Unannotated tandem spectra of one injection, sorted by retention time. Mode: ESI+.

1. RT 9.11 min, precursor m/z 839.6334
362.1609	999
380.1732	707
436.2368	469
381.1757	222
839.6376	222
316.1577	206
360.1503	200
290.1741	193
563.2389	140
334.1650	124
344.1497	123
492.2923	122
363.1628	112
338.1595	107
437.2361	97
323.1120	95
434.2189	92
378.1605	90
300.1602	89
468.3021	88
524.3646	87
564.2283	84
619.2988	80
272.1639	78
319.1588	75
163.1106	69
274.1458	64
447.2937	63
622.4305	62
365.1552	57
400.2152	56
270.1597	56
489.2922	55
345.1531	55
320.1606	53
298.1396	53

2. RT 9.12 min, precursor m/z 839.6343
362.1603	999
380.1707	712
436.2310	336
363.1607	263
619.2907	217
316.1577	195
381.1737	180
563.2274	175
839.6315	158
320.1517	149
338.1602	143
334.1620	143
468.2943	142
344.1467	131
290.1723	126
437.2347	119
360.1406	114
107.0512	108
163.1119	104
288.1596	102
298.1430	88
379.1713	84
332.1501	74
205.1219	74
364.1772	74
412.2354	74
378.1627	68
492.2919	67
272.1676	66
418.2176	66
283.1182	66
270.1501	62
450.2864	61
347.1544	58
281.1061	58
317.1661	57

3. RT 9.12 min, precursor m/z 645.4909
177.0888	999
193.1203	300
265.1779	168
309.2015	162
337.2328	161
178.0919	97
469.3527	57

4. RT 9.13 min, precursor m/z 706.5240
706.5259	999
594.4039	758
439.3539	522
482.2756	413
181.1271	360
595.3967	300
306.1344	277
324.1452	210
111.0422	167
436.2664	154
182.1286	144
352.1392	141
438.2819	138
288.1255	128
440.3509	124
438.3452	118
217.1579	110
464.2565	104
278.1398	102
548.3924	98
229.1228	96
280.1583	91
483.2969	90
550.4146	88
703.5234	88
370.1463	84
305.1770	84
325.1449	83
260.1254	81
421.3445	81
137.0978	79
262.1436	78
482.1971	77
702.5078	76
308.1434	75
175.1451	73

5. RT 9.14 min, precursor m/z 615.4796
177.0882	999
193.1193	434
337.2338	146
309.2032	116
178.0916	80
469.3504	64
194.1216	44

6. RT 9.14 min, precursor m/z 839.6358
362.1584	999
380.1703	661
436.2330	304
360.1478	185
363.1642	184
290.1738	160
316.1538	143
381.1773	139
437.2332	115
839.6294	106
317.1600	98
281.1018	90
524.3562	88
344.1505	84
335.1707	80
342.1334	77
318.1666	76
334.1721	70
510.3065	69
298.1472	65
288.1600	61
418.2277	60
454.2512	59
283.1148	59
394.2219	59
338.1554	56
492.2985	53
264.0862	52
332.1521	51
300.1575	51
400.2127	51
450.2842	50
378.1434	49
135.1199	48
493.3031	46
837.6042	46

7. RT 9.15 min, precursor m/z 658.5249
241.0706	999
239.0530	460
221.0423	373
195.0690	277
197.0789	245
297.1312	245
169.0494	221
223.0616	155
151.0763	142
149.0577	107
242.0748	106
169.0900	84
167.0694	74
295.1160	74
315.1437	74
224.0647	72
177.0537	70
313.1219	64
196.0704	63
222.0479	53
275.1985	49
240.0603	47
179.0717	46
251.1272	46
170.0959	46
259.0801	44
298.1302	43
179.0296	42
229.1985	41
437.3398	40

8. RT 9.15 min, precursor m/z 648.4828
286.1451	999
378.2285	688
190.1235	591
177.0876	398
304.1537	361
406.2247	357
322.1667	323
245.1154	322
412.3658	284
379.2332	266
287.1487	231
648.4882	227
193.1199	201
360.2166	163
246.1194	146
217.1229	141
434.2837	131
332.2167	114
305.1534	114
337.2344	106
411.3612	105
490.3563	103
462.2884	103
407.2254	101
188.1090	98
276.1662	90
244.1334	86
226.1258	85
350.1646	79
645.5068	75
240.1413	75
424.2401	74
227.1035	73
413.3635	70
263.1300	68
265.1732	66

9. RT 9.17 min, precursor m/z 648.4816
286.1447	999
378.2263	990
190.1234	672
412.3629	446
304.1553	401
406.2227	399
245.1168	296
322.1635	292
360.2176	266
648.4775	222
411.3568	202
379.2325	195
226.1250	177
188.1077	166
350.1611	160
407.2218	148
287.1469	133
490.3542	132
217.1266	125
276.1601	120
332.2206	118
413.3661	115
536.3511	93
332.1476	90
176.1068	88
191.1291	84
263.1279	77
305.1497	73
434.2883	68
235.1326	68
244.1319	67
227.1123	67
258.1497	65
177.0874	62
645.5120	60
240.1424	55

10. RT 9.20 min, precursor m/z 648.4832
286.1403	999
245.1153	519
304.1535	477
190.1208	474
322.1611	402
378.2272	344
648.4839	272
350.1588	262
434.2848	191
276.1562	179
305.1553	148
217.1212	145
323.1644	133
462.2781	115
406.2152	115
287.1445	112
360.2110	111
490.3505	106
379.2350	94
491.3575	89
227.1116	88
258.1512	88
263.1258	88
645.5151	83
188.1069	77
351.1567	74
199.1049	71
416.2798	71
226.1225	68
149.0951	66
361.2259	66
388.2838	57
463.2913	57
247.2396	56
536.3548	55
412.3585	50

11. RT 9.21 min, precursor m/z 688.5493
181.1224	999
301.1801	459
182.1250	132
183.1373	123
319.1917	101
163.1119	98
302.1831	88
231.1018	82
111.0434	67
273.1853	62
135.1173	49
347.1860	45
205.1223	41
177.1261	40

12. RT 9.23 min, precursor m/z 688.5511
181.1224	999
301.1804	650
183.1370	184
319.1891	160
302.1823	158
163.1111	151
273.1830	112
231.1023	112
182.1250	94
111.0440	89
283.1694	60
283.2834	57
177.1269	55
625.4747	52
135.1177	49
329.1741	47
229.1212	43
320.1940	42
307.3022	41
347.1838	41

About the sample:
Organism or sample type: Atta texana
Instrument: maXis
Study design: A laboratory Atta texana fungus garden fed maple leaves was deconstructed into maple leaves, four fungus garden layers (A to D, top to bottom) and three trash locations (top, middle, bottom). Extracts were profiled by LC-MS/MS to map how molecules change as plant material passes through the garden.
Sample: extract: dichloromethane-methanol (2:1); setting: fungus garden layer D; material: fungus garden; method: C18 reversed phase LC, maXis Q-TOF, ESI positive
Dataset: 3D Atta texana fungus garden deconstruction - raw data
